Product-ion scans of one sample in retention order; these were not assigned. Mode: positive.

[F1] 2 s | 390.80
- large (25-100%): 148.95 / 166.68 / 278.67
- small (0-25%): 112.63 / 258.67 / 259.52 / 260.37 / 277.97

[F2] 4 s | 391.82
- large (25-100%): 148.92 / 166.69 / 278.67
- small (0-25%): 112.61 / 150.13 / 259.85 / 260.51 / 277.40

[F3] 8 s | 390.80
- large (25-100%): 148.92 / 166.73 / 278.64
- small (0-25%): 112.52 / 165.93 / 251.67 / 258.71 / 259.74 / 260.40 / 277.50

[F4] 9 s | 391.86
- large (25-100%): 148.93 / 166.68 / 278.65
- small (0-25%): 112.44 / 121.06 / 165.91 / 258.57 / 259.55 / 260.39

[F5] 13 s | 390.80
- large (25-100%): 148.91 / 166.73 / 278.66
- small (0-25%): 111.44 / 112.40 / 166.05 / 259.56 / 260.37 / 277.73

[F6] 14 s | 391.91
- large (25-100%): 148.92 / 166.71 / 260.44 / 278.64
- small (0-25%): 112.55 / 150.10 / 257.70 / 258.88 / 259.67 / 277.00 / 279.61

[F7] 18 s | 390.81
- large (25-100%): 148.94 / 166.70 / 278.65
- small (0-25%): 111.52 / 112.52 / 259.22 / 260.39 / 277.49

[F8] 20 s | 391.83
- large (25-100%): 148.93 / 166.69 / 278.69
- small (0-25%): 112.07 / 112.75 / 149.90 / 165.96 / 259.69 / 260.50 / 279.71 / 358.88

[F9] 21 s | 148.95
- large (25-100%): 106.82 / 147.37 / 149.00
- small (0-25%): 92.91 / 101.74

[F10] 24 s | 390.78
- large (25-100%): 148.92 / 166.66 / 278.63
- small (0-25%): 112.10 / 149.73 / 164.78 / 257.77 / 259.04 / 260.39 / 277.46

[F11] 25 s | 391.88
- large (25-100%): 148.92 / 166.73 / 260.36 / 278.66
- small (0-25%): 112.31 / 149.96 / 166.10 / 167.67 / 258.06 / 258.96 / 259.60 / 277.89 / 279.66

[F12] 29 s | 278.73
- large (25-100%): 148.96 / 204.52
- small (0-25%): 166.78 / 250.35 / 260.68 / 279.01

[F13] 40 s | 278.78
- large (25-100%): 148.94 / 166.56 / 204.52
- small (0-25%): 124.78

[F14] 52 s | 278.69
- large (25-100%): 166.75 / 204.29
- small (0-25%): 112.60 / 132.66 / 148.80 / 232.85 / 261.02

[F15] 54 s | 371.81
- large (25-100%): 354.81 / 355.81
- small (0-25%): 128.95 / 146.47 / 240.61 / 241.86 / 258.66 / 267.62 / 284.37 / 285.34

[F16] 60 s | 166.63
- large (25-100%): 104.55 / 148.76
- small (0-25%): 97.77 / 98.71 / 108.73 / 138.65

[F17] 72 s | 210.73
- large (25-100%): 148.80 / 166.83 / 182.77 / 191.84
- small (0-25%): 93.85 / 94.66 / 96.59 / 113.03 / 136.92 / 167.52 / 192.86 / 210.77

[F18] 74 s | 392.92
- large (25-100%): 148.89 / 149.91 / 166.61 / 278.62 / 279.65
- small (0-25%): 112.56 / 113.74 / 150.77 / 167.64 / 183.71 / 214.30 / 248.97 / 260.43 / 261.30 / 277.79 / 280.60

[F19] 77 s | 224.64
- large (25-100%): 180.84 / 196.78 / 206.01
- small (0-25%): 97.86 / 156.67 / 162.83 / 182.73 / 188.63 / 224.50

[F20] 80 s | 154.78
- large (25-100%): 80.97 / 112.62 / 136.78
- small (0-25%): 98.77 / 108.80 / 110.25 / 127.10

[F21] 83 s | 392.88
- large (25-100%): 148.90 / 149.91 / 166.71 / 167.70 / 261.41 / 278.76 / 279.70
- small (0-25%): 112.79 / 113.75 / 150.96 / 168.90 / 205.16 / 251.96 / 257.26 / 259.96 / 260.61 / 280.54

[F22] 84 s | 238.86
- large (25-100%): 162.70
- small (0-25%): 104.80 / 118.53 / 125.93 / 192.57 / 219.49 / 220.83 / 238.59

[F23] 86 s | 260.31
- large (25-100%): 241.93
- small (0-25%): 184.47

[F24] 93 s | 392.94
- large (25-100%): 148.95 / 149.85 / 261.47 / 278.66 / 279.64
- small (0-25%): 112.38 / 113.66 / 120.91 / 147.90 / 150.80 / 151.46 / 166.74 / 167.78 / 168.76 / 260.45 / 262.75 / 280.59

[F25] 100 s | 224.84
- large (25-100%): 180.83 / 206.86
- small (0-25%): 94.74 / 104.58 / 178.59 / 188.26 / 198.84 / 224.87

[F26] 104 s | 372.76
- large (25-100%): 355.65 / 356.73
- small (0-25%): 146.41 / 259.68 / 284.90 / 286.68 / 313.74

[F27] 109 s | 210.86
- large (25-100%): 148.83 / 166.75
- small (0-25%): 86.70 / 90.57 / 134.98 / 136.70 / 149.61 / 165.04 / 182.76 / 184.67 / 192.66 / 210.73

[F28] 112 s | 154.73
- large (25-100%): 100.10 / 135.96 / 136.82
- small (0-25%): 96.79 / 112.78 / 121.79 / 124.63 / 126.77

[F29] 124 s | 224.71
- large (25-100%): 180.89 / 196.95
- small (0-25%): 128.70 / 140.91 / 167.10 / 178.72 / 189.05 / 196.32 / 205.90 / 207.01

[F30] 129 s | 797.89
- large (25-100%): 534.94 / 646.88 / 698.89 / 737.08 / 750.99 / 778.98
- small (0-25%): 665.05 / 672.97 / 710.57 / 789.31

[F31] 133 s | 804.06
- large (25-100%): 412.90 / 644.70 / 785.00
- small (0-25%): 782.44

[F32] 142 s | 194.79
- large (25-100%): 132.78 / 150.46 / 161.64 / 162.82 / 176.63 / 179.62 / 195.00
- small (0-25%): 88.65 / 120.47 / 148.66 / 153.59 / 166.72 / 180.58

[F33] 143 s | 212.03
- large (25-100%): 149.80 / 166.93 / 179.73 / 192.71 / 193.99 / 194.92 / 198.53 / 211.90
- small (0-25%): 101.58 / 126.79 / 154.82 / 176.65 / 182.44 / 184.88

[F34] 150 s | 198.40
- large (25-100%): 85.72 / 96.74 / 112.77 / 113.90 / 120.90 / 124.97 / 138.69 / 161.89 / 162.98 / 165.74 / 166.78 / 180.66 / 183.41
- small (0-25%): 84.91 / 94.67 / 104.93 / 139.66 / 142.90 / 154.45 / 179.94 / 198.16

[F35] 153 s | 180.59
- large (25-100%): 162.71 / 166.40
- small (0-25%): 78.69 / 81.59 / 83.66 / 86.84 / 87.92 / 95.73 / 104.84 / 122.79 / 134.22 / 140.81 / 144.71 / 148.68 / 152.97 / 161.71 / 163.42 / 180.78

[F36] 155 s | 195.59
- large (25-100%): 162.64 / 163.69 / 165.91 / 176.80 / 180.85 / 181.61
- small (0-25%): 80.90 / 88.83 / 106.76 / 120.86 / 122.99 / 127.92 / 130.52 / 132.59 / 151.40 / 152.71 / 161.72 / 166.57 / 177.55 / 178.81 / 192.48 / 195.70

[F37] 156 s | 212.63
- large (25-100%): 85.71 / 149.81 / 177.03 / 180.96 / 194.80 / 195.90
- small (0-25%): 80.46 / 82.70 / 86.91 / 99.70 / 142.63 / 148.64 / 156.98 / 165.43 / 168.09 / 176.10 / 179.09 / 183.57 / 184.66 / 202.38

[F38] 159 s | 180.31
- large (25-100%): 122.72 / 134.66 / 138.98 / 161.65 / 162.65 / 180.25
- small (0-25%): 104.89 / 124.91 / 126.81 / 132.64 / 147.67 / 148.72 / 151.84 / 152.98 / 163.84 / 166.88

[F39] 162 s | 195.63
- large (25-100%): 132.72 / 162.78 / 163.72 / 166.98 / 176.76 / 180.53 / 181.38 / 195.53
- small (0-25%): 88.66 / 93.71 / 106.46 / 112.83 / 116.20 / 138.74 / 149.44 / 151.00 / 168.06 / 177.46 / 193.58

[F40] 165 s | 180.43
- large (25-100%): 148.73 / 152.80 / 162.52
- small (0-25%): 68.67 / 96.78 / 102.93 / 104.85 / 106.64 / 119.70 / 122.87 / 124.76 / 134.62 / 136.80 / 138.13 / 139.00 / 144.74 / 147.47 / 163.16

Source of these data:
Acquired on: LCQ Advantage
Study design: Pseudomonas aeruginosa PA14 was grown with or without the bile acid taurolithocholic acid (TLCA) to see how it alters specialized metabolism. Extracts were separated into fractions A-G and analysed by tandem MS, with media-only and media plus TLCA controls.
Treatment: taurolithocholic acid (TLCA)
Run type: medium control
Project: Biofilm inhibitor taurolithocholic acid alters colony morphology, specialized metabolism, and virulence of Pseudomonas aeruginosa
